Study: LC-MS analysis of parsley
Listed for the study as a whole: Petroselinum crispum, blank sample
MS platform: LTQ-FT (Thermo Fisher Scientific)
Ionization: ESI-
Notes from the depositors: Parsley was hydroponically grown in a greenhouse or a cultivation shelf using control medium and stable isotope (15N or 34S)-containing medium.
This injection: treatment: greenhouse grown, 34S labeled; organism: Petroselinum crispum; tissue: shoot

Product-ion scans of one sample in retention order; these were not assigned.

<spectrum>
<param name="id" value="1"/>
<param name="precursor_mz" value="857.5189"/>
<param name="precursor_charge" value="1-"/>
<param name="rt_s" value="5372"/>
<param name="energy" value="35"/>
<Mz>595.4525 577.3829 415.3322 297.1445 279.2798 241.0866</Mz>
<intensity>0.150 1.000 0.433 0.078 0.648 0.115</intensity>
</spectrum>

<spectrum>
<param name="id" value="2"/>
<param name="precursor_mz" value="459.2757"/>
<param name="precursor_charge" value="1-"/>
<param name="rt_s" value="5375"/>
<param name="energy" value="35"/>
<Mz>441.3464 415.4545 313.2062 145.0009</Mz>
<intensity>0.075 0.051 0.131 1.000</intensity>
</spectrum>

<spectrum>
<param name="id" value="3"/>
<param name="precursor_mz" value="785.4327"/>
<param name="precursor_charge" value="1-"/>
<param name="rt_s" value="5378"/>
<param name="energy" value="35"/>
<Mz>767.6926 749.3254 748.4327 741.6603 740.9951 738.8323 725.5781 707.4449 612.8488 609.1953 527.4692 463.0199 457.2888 455.2697 454.2995 453.6994 379.0516 253.1451</Mz>
<intensity>0.141 0.577 0.169 0.108 0.115 0.196 0.090 0.443 0.096 0.103 0.168 0.083 0.072 0.684 1.000 0.125 0.111 0.095</intensity>
</spectrum>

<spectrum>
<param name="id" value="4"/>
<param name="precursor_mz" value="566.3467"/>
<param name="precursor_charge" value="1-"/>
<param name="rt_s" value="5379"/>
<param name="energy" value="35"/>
<Mz>507.3806 506.4063</Mz>
<intensity>0.926 1.000</intensity>
</spectrum>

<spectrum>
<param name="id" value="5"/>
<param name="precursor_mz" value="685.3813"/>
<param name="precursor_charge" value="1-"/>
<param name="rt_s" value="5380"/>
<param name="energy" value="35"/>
<Mz>666.9500 639.1296 638.4686 485.0322 425.2616 424.2752 423.3122 407.2493 406.3105 405.2208 279.3313 278.2909 277.2710 255.2789 249.2657</Mz>
<intensity>0.045 0.636 0.048 0.055 0.081 0.261 0.386 0.083 0.043 0.102 1.000 0.092 0.107 0.348 0.234</intensity>
</spectrum>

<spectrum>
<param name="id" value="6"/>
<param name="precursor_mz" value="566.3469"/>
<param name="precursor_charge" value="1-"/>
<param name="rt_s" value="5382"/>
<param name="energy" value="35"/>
<Mz>507.3016 506.3154</Mz>
<intensity>1.000 0.961</intensity>
</spectrum>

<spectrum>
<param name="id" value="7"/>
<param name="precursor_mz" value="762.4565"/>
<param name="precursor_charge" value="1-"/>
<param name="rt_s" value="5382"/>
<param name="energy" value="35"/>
<Mz>716.1406 702.4144 631.2140</Mz>
<intensity>0.047 1.000 0.183</intensity>
</spectrum>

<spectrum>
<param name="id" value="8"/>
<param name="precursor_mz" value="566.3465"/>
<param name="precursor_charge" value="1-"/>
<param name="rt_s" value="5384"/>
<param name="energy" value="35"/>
<Mz>507.3741 506.2950</Mz>
<intensity>0.958 1.000</intensity>
</spectrum>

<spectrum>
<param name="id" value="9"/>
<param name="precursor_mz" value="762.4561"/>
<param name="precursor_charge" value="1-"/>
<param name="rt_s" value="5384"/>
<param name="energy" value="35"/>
<Mz>702.4158 631.3788</Mz>
<intensity>1.000 0.125</intensity>
</spectrum>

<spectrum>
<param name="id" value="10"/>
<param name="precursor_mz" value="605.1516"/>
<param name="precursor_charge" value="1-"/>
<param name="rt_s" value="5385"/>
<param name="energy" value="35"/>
<Mz>563.1940 545.3040 473.1262 443.1820 311.1796 269.0582</Mz>
<intensity>0.581 0.316 0.297 0.062 0.043 1.000</intensity>
</spectrum>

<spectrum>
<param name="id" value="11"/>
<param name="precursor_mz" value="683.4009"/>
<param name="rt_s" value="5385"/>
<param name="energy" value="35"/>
<Mz>665.4180 447.3203 423.3193 405.2223 277.3101 255.2584</Mz>
<intensity>0.082 0.071 1.000 0.253 0.501 0.091</intensity>
</spectrum>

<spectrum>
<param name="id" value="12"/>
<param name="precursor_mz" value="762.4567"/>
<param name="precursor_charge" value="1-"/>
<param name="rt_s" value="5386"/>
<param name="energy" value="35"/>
<Mz>702.4127 631.4792</Mz>
<intensity>1.000 0.151</intensity>
</spectrum>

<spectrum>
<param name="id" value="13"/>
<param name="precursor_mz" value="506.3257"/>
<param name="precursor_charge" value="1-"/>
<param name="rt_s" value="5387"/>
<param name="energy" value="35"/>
<Mz>281.3038</Mz>
<intensity>1.000</intensity>
</spectrum>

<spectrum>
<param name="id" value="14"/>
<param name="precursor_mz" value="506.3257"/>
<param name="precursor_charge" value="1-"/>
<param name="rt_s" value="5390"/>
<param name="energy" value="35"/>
<Mz>281.2795</Mz>
<intensity>1.000</intensity>
</spectrum>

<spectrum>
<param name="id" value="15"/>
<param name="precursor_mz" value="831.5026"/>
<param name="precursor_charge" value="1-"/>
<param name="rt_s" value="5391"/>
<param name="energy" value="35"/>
<Mz>813.2410 793.6545 771.3689 770.2297 709.1525 657.6799 575.3416 571.4133 569.2726 561.5773 553.3903 551.2009 391.3278 389.2469 315.2072 296.8705 277.3435 241.0386</Mz>
<intensity>0.051 0.050 0.093 0.255 0.163 0.058 0.242 0.267 0.190 0.116 1.000 0.413 0.699 0.141 0.051 0.150 0.279 0.179</intensity>
</spectrum>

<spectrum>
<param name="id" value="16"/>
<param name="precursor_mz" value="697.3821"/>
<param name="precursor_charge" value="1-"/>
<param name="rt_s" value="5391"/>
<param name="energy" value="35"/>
<Mz>679.2990 651.2061 437.5336 434.3396 419.2732 416.2899 415.3088 401.3156 280.3433 279.2258</Mz>
<intensity>0.094 1.000 0.040 0.048 0.055 0.277 0.193 0.053 0.251 0.296</intensity>
</spectrum>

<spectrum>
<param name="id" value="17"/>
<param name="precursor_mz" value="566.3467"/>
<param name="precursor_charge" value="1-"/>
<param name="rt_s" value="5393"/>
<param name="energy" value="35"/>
<Mz>506.3222</Mz>
<intensity>1.000</intensity>
</spectrum>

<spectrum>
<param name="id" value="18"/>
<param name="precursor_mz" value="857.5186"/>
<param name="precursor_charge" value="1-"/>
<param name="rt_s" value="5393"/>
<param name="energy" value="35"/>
<Mz>811.3795 597.5281 595.4269 577.3442 415.2747 297.0252 279.3138 241.0823</Mz>
<intensity>0.046 0.057 0.219 1.000 0.433 0.078 0.784 0.049</intensity>
</spectrum>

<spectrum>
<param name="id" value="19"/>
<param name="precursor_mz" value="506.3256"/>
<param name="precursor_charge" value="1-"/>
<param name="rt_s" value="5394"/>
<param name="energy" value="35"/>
<Mz>281.2755</Mz>
<intensity>1.000</intensity>
</spectrum>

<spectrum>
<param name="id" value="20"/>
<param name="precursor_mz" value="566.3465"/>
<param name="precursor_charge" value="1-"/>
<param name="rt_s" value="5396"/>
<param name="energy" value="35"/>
<Mz>506.3127</Mz>
<intensity>1.000</intensity>
</spectrum>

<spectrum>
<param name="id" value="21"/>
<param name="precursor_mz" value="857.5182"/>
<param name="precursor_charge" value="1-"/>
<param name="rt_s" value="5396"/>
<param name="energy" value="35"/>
<Mz>836.9933 813.1741 811.4911 685.3315 595.3222 578.3504 577.3287 563.0934 415.2983 297.1212 279.3339</Mz>
<intensity>0.052 0.075 0.045 0.051 0.227 0.040 1.000 0.064 0.551 0.127 0.746</intensity>
</spectrum>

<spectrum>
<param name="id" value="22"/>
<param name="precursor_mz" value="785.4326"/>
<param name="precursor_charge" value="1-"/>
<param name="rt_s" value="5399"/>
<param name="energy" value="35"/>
<Mz>767.7458 749.3112 720.6505 707.4318 700.9225 697.4719 689.2505 609.4125 555.6533 485.0823 457.8670 457.2194 455.2204 454.2371 285.0519 279.3258 278.1888 267.0342</Mz>
<intensity>0.201 0.126 0.083 1.000 0.068 0.048 0.051 0.055 0.064 0.063 0.160 0.161 0.336 0.807 0.077 0.059 0.049 0.092</intensity>
</spectrum>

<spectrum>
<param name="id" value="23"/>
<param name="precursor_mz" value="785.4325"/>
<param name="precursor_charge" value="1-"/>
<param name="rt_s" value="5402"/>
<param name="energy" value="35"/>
<Mz>767.1580 749.0970 746.1095 741.7737 739.3456 724.4841 707.3902 689.1389 680.5512 485.1207 475.3067 457.1615 455.1204 454.1558 417.4194 253.2582 249.2451</Mz>
<intensity>0.309 0.127 0.050 0.060 0.094 0.051 1.000 0.101 0.044 0.075 0.073 0.075 0.393 0.536 0.063 0.052 0.071</intensity>
</spectrum>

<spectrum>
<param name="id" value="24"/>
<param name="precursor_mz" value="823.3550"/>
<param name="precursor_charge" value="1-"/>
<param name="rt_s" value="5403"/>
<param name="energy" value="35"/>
<Mz>805.5379 787.0241 779.0961 763.5872 762.4013 691.3854 673.4282 585.3710 567.2012 563.1862 545.1033 443.1664 311.2203 269.0901 267.8896</Mz>
<intensity>0.049 0.064 0.064 0.100 0.256 0.365 0.066 0.133 0.181 0.532 0.103 0.046 0.057 1.000 0.068</intensity>
</spectrum>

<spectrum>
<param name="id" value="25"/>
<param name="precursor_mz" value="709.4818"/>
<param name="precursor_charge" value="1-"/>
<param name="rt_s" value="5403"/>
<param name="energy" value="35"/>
<Mz>692.2411 447.3236 280.2547 279.3013</Mz>
<intensity>0.073 0.110 0.270 1.000</intensity>
</spectrum>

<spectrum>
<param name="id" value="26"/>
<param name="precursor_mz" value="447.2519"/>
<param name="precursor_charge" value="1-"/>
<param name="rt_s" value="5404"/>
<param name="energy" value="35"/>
<Mz>279.2149</Mz>
<intensity>1.000</intensity>
</spectrum>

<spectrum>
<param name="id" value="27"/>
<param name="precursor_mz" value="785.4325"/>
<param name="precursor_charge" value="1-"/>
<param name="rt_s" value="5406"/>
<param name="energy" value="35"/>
<Mz>767.6039 766.6786 761.8392 751.3860 748.4040 738.8473 707.8586 707.1804 689.2890 675.4532 673.8121 457.2679 455.2688 454.2307 439.3021 429.3040 279.2798 253.1634</Mz>
<intensity>0.073 0.090 0.078 0.088 0.127 0.204 0.074 1.000 0.152 0.125 0.135 0.104 0.505 0.562 0.090 0.111 0.082 0.087</intensity>
</spectrum>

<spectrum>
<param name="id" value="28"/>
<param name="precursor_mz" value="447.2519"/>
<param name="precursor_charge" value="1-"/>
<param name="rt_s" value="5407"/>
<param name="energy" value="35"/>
<Mz>279.2446</Mz>
<intensity>1.000</intensity>
</spectrum>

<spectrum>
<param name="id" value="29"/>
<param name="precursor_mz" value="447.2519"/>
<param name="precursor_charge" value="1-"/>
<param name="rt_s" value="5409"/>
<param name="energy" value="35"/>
<Mz>279.2620</Mz>
<intensity>1.000</intensity>
</spectrum>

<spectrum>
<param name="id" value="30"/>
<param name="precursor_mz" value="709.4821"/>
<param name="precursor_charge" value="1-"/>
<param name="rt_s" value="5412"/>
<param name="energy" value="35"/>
<Mz>691.3928 448.3461 447.2607 280.3288 279.2745</Mz>
<intensity>0.040 0.057 0.140 0.306 1.000</intensity>
</spectrum>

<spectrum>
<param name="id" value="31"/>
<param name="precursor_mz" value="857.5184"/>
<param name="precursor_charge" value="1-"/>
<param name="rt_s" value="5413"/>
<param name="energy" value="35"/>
<Mz>814.2516 812.3008 798.2791 596.3589 595.2233 580.2587 578.2776 577.1757 564.7219 528.3084 416.3354 415.2874 382.3244 319.1935 313.3484 280.3167 279.2804 241.0427</Mz>
<intensity>0.143 0.067 0.173 0.387 0.152 0.074 1.000 0.962 0.103 0.066 0.626 0.341 0.082 0.079 0.076 0.562 0.720 0.121</intensity>
</spectrum>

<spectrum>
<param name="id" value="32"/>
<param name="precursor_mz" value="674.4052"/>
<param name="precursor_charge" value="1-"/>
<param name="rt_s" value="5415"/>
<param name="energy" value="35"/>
<Mz>655.3776 628.3770 606.1890 598.3972 476.3246 458.2285 439.4080 394.1979 351.0007 215.0721</Mz>
<intensity>0.047 0.071 0.080 0.042 0.708 0.048 0.047 0.066 0.042 1.000</intensity>
</spectrum>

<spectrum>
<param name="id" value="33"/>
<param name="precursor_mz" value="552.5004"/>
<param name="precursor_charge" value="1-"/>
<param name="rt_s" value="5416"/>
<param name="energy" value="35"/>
<Mz>537.3077 534.7596 533.9737 522.6398 520.4661 516.5705 515.9138 508.3475 507.2951 506.4155 489.4372 329.1969 314.0417 310.3781 296.3649 265.2567</Mz>
<intensity>0.057 0.182 0.063 0.054 0.121 0.402 0.041 0.064 0.070 0.042 0.066 0.057 0.054 1.000 0.157 0.407</intensity>
</spectrum>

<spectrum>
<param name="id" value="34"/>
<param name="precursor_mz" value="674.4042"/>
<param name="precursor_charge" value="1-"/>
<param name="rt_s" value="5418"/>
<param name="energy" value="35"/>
<Mz>476.3038 394.1279 279.3347 215.1859</Mz>
<intensity>0.320 0.041 1.000 0.848</intensity>
</spectrum>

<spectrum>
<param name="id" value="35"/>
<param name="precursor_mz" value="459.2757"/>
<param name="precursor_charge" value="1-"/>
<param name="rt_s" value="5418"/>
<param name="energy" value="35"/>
<Mz>443.4016 441.3567 415.4483 413.0959 313.3076 311.1047 145.0621</Mz>
<intensity>0.124 0.107 0.091 0.042 0.088 0.045 1.000</intensity>
</spectrum>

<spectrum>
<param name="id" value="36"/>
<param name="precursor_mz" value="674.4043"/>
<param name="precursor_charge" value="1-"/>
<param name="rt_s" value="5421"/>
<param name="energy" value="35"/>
<Mz>476.2806 394.1548 279.3487 215.1996</Mz>
<intensity>0.363 0.047 1.000 0.717</intensity>
</spectrum>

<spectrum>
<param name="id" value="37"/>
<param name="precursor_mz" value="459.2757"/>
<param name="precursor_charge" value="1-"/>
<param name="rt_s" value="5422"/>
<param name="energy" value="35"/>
<Mz>441.3115 415.3297 313.3230 162.8430 145.0668</Mz>
<intensity>0.090 0.055 0.119 0.041 1.000</intensity>
</spectrum>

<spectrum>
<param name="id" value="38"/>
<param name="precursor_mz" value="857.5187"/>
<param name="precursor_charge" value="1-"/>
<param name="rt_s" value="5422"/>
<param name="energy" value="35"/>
<Mz>810.9444 773.5800 595.3821 577.4156 433.4254 415.2895 297.0343 279.3107 240.9146</Mz>
<intensity>0.070 0.044 0.215 1.000 0.042 0.733 0.098 0.843 0.077</intensity>
</spectrum>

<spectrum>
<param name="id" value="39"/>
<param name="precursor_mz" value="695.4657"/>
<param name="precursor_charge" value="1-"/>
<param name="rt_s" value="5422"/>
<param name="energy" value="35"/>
<Mz>677.5750 651.1879 649.1573 631.0118 433.3865 415.1564 279.2763</Mz>
<intensity>0.041 0.041 0.043 0.436 0.330 0.799 1.000</intensity>
</spectrum>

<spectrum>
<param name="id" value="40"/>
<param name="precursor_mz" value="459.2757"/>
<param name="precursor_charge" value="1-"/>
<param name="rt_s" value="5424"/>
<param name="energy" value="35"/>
<Mz>443.3850 441.3565 415.3373 313.2144 163.0543 145.0153</Mz>
<intensity>0.047 0.082 0.107 0.119 0.068 1.000</intensity>
</spectrum>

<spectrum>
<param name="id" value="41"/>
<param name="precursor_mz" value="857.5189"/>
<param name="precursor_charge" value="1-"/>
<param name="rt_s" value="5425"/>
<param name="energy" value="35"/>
<Mz>813.3155 811.4277 595.4261 579.3641 577.3676 415.3387 414.6865 296.9848 279.3067 241.0852</Mz>
<intensity>0.065 0.064 0.251 0.059 0.969 0.616 0.079 0.089 1.000 0.117</intensity>
</spectrum>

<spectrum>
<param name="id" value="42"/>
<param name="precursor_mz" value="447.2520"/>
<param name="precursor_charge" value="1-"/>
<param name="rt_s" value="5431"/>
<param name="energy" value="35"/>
<Mz>279.2359</Mz>
<intensity>1.000</intensity>
</spectrum>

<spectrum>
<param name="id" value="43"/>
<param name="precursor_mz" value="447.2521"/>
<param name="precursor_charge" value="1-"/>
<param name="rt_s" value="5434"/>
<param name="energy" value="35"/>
<Mz>279.2597</Mz>
<intensity>1.000</intensity>
</spectrum>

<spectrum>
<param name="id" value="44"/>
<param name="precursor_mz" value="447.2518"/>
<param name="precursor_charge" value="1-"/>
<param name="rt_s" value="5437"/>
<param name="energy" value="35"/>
<Mz>279.2862</Mz>
<intensity>1.000</intensity>
</spectrum>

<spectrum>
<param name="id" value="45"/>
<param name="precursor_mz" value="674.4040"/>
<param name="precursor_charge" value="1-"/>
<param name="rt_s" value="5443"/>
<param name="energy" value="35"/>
<Mz>628.0004 606.4046 476.3090 394.0432 279.3364 215.1914</Mz>
<intensity>0.044 0.045 0.496 0.046 1.000 0.975</intensity>
</spectrum>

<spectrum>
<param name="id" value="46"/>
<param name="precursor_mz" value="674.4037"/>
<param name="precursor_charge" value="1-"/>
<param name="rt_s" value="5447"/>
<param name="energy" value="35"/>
<Mz>656.1364 630.8421 606.1826 476.2962 279.3056 215.1899</Mz>
<intensity>0.052 0.078 0.040 0.329 1.000 0.934</intensity>
</spectrum>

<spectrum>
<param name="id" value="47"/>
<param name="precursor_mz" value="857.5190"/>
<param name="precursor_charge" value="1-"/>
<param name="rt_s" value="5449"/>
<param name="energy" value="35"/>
<Mz>595.3162 577.3198 415.3179</Mz>
<intensity>0.077 1.000 0.490</intensity>
</spectrum>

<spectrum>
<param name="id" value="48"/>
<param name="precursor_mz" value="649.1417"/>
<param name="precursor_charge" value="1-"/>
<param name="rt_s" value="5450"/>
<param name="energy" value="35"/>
<Mz>630.2794 629.0461 605.1846 603.2394 589.1556 587.4332 542.8165</Mz>
<intensity>0.062 0.042 1.000 0.074 0.061 0.076 0.044</intensity>
</spectrum>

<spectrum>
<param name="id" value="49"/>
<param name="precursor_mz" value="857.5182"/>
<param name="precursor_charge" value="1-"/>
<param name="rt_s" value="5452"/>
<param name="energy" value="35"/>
<Mz>813.3521 729.8002 595.3248 578.4702 577.3188 433.3608 415.2882 297.2158 279.2028 241.0960</Mz>
<intensity>0.045 0.064 0.201 0.048 1.000 0.070 0.507 0.085 0.748 0.086</intensity>
</spectrum>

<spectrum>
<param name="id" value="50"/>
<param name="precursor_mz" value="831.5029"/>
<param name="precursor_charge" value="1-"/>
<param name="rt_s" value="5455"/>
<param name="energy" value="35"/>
<Mz>788.1463 770.5056 763.4586 717.7391 575.3447 571.4026 561.3200 553.3695 551.2841 523.0910 413.3964 391.3511 389.2462 297.1456 279.3068 277.1557 255.2527 241.0258</Mz>
<intensity>0.055 0.088 0.056 0.060 0.385 0.359 0.125 1.000 0.281 0.060 0.164 0.635 0.080 0.163 0.065 0.211 0.498 0.188</intensity>
</spectrum>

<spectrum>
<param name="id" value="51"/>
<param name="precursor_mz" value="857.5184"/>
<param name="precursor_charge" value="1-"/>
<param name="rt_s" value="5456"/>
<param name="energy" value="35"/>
<Mz>839.3807 597.4010 595.3931 579.4360 577.3248 415.1959 296.8885 279.3093 240.9122</Mz>
<intensity>0.061 0.071 0.207 0.042 1.000 0.548 0.095 0.894 0.070</intensity>
</spectrum>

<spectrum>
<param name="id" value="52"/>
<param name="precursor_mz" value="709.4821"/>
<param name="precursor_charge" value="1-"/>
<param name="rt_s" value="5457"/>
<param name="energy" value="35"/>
<Mz>448.3684 447.2716 280.2477 279.2379</Mz>
<intensity>0.041 0.146 0.396 1.000</intensity>
</spectrum>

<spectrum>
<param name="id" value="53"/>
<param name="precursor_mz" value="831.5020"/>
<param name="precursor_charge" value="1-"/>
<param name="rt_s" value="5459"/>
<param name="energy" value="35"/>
<Mz>771.4495 770.5004 593.5059 575.3670 571.4188 553.3702 551.2548 413.2442 391.2397 389.3176 297.0615 281.0265 279.3251 277.2999 269.2511 255.2278 253.2323 241.0698</Mz>
<intensity>0.092 0.163 0.174 0.212 0.209 1.000 0.225 0.076 0.509 0.071 0.064 0.063 0.053 0.128 0.067 0.629 0.075 0.217</intensity>
</spectrum>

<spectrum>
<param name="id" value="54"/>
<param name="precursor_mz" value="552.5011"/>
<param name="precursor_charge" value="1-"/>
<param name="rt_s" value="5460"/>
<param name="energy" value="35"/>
<Mz>534.5272 520.1453 516.7477 516.1128 508.5193 507.4006 506.2535 486.5424 456.2329 310.3825 296.3089 280.1810 269.2817 265.2863 255.3198 254.2184 253.2773</Mz>
<intensity>0.302 0.085 0.143 0.110 0.051 0.064 0.060 0.053 0.042 1.000 0.177 0.058 0.049 0.512 0.651 0.093 0.054</intensity>
</spectrum>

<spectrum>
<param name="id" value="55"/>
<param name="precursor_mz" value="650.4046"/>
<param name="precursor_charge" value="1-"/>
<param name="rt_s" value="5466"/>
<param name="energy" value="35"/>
<Mz>631.5828 606.2795 605.5487 604.4481 452.3271 434.2480 412.3210 255.2479 215.2272</Mz>
<intensity>0.051 0.358 0.106 0.045 0.418 0.088 0.047 0.875 1.000</intensity>
</spectrum>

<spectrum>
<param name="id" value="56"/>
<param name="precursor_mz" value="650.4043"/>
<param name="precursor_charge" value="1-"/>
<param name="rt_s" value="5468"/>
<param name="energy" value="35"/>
<Mz>606.1798 605.4037 452.3427 394.1138 255.2220 215.1797</Mz>
<intensity>0.209 0.052 0.417 0.061 0.836 1.000</intensity>
</spectrum>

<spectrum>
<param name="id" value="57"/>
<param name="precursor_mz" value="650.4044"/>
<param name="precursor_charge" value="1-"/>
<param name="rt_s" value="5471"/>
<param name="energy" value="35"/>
<Mz>606.2931 452.3559 255.2542 215.0790</Mz>
<intensity>0.159 0.301 0.555 1.000</intensity>
</spectrum>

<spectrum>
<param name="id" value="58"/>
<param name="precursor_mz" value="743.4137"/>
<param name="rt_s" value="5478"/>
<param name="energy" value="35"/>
<Mz>707.5710 665.3094 507.3168 483.3909 412.4589 279.2607 277.3453 255.2487</Mz>
<intensity>0.041 0.074 1.000 0.052 0.043 0.213 0.091 0.144</intensity>
</spectrum>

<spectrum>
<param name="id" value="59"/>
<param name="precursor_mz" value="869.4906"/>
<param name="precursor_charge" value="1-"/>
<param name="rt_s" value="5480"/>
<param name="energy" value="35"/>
<Mz>851.6928 825.2075 823.6160 784.7897 675.3084 665.3564 657.1697 609.3174 591.2428 588.0067 540.3155 415.1332 397.1952 379.1399 305.1976 287.1264 277.2091 259.1618</Mz>
<intensity>0.249 0.078 0.082 0.058 0.347 0.174 0.459 0.343 1.000 0.067 0.063 0.458 0.817 0.854 0.101 0.090 0.304 0.075</intensity>
</spectrum>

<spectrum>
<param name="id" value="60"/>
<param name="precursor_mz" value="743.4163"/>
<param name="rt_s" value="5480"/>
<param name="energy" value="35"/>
<Mz>665.2107 507.3292 483.5047 413.3329 279.3486 277.2835 255.2930</Mz>
<intensity>0.126 1.000 0.049 0.044 0.270 0.117 0.115</intensity>
</spectrum>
